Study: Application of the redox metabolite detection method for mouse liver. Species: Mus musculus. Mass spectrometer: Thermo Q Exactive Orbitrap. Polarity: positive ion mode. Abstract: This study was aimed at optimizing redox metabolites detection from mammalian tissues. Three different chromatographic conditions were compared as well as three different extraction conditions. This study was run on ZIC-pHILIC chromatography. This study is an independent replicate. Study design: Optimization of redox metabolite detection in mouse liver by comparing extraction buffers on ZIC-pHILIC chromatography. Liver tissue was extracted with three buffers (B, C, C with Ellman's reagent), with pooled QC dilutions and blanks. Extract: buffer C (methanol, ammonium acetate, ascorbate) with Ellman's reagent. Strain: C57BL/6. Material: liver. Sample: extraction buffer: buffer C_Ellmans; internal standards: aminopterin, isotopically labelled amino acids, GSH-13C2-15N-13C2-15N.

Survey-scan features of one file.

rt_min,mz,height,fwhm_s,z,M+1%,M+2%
10.14,342.139,1.4e6,9,-,-,-
10.14,138.055,7.4e5,15,-,-,-
10.14,347.025,6.6e5,15,1,11,-
10.14,162.112,5.2e5,9,-,-,-
10.14,276.118,4.6e5,13,1,10,-
10.18,630.070,6.3e5,18,1,22,-
10.21,176.067,2.0e6,15,1,5,-
10.21,166.071,1.0e6,20,1,6,-
10.25,74.096,5.4e6,9,-,-,-
10.25,353.112,5.4e5,13,-,-,-
10.25,130.050,5.4e5,9,-,-,-
10.25,357.122,5.3e5,20,1,12,-
10.32,74.097,4.3e6,9,-,-,-
10.32,175.083,2.1e6,18,1,5,-
10.36,137.046,1.1e6,11,1,6,-
10.40,349.054,2.7e6,13,1,11,2
10.40,371.036,7.8e5,13,1,11,-
10.43,277.139,2.4e6,13,1,11,-
10.47,74.097,4.3e6,9,-,-,-
10.58,142.026,1.2e6,13,-,-,-
10.62,324.059,6.1e5,31,-,-,-
10.65,74.096,4.9e6,15,-,-,-
10.65,374.129,7.4e5,18,1,15,-
10.69,379.084,7.7e5,20,1,13,-
10.69,335.073,5.6e5,13,1,10,-
10.73,283.019,1.1e6,22,1,7,-
10.76,223.075,4.7e5,15,1,7,-
10.80,243.026,9.0e5,20,1,6,-
10.80,261.037,4.6e5,17,1,8,-
10.83,219.005,1.7e6,15,1,7,-
10.87,313.029,1.2e6,15,1,8,-
10.87,237.016,1.0e6,15,1,9,-
10.87,447.067,9.4e5,13,1,13,-
10.87,273.037,8.1e5,15,1,6,-
10.91,74.096,4.6e6,13,-,-,-
10.91,342.139,6.3e5,9,-,-,-
10.94,104.107,3.1e6,9,-,-,-
10.94,508.003,8.4e5,18,1,12,-
10.98,405.009,3.0e6,15,1,10,3
10.98,422.036,1.4e6,18,1,11,3
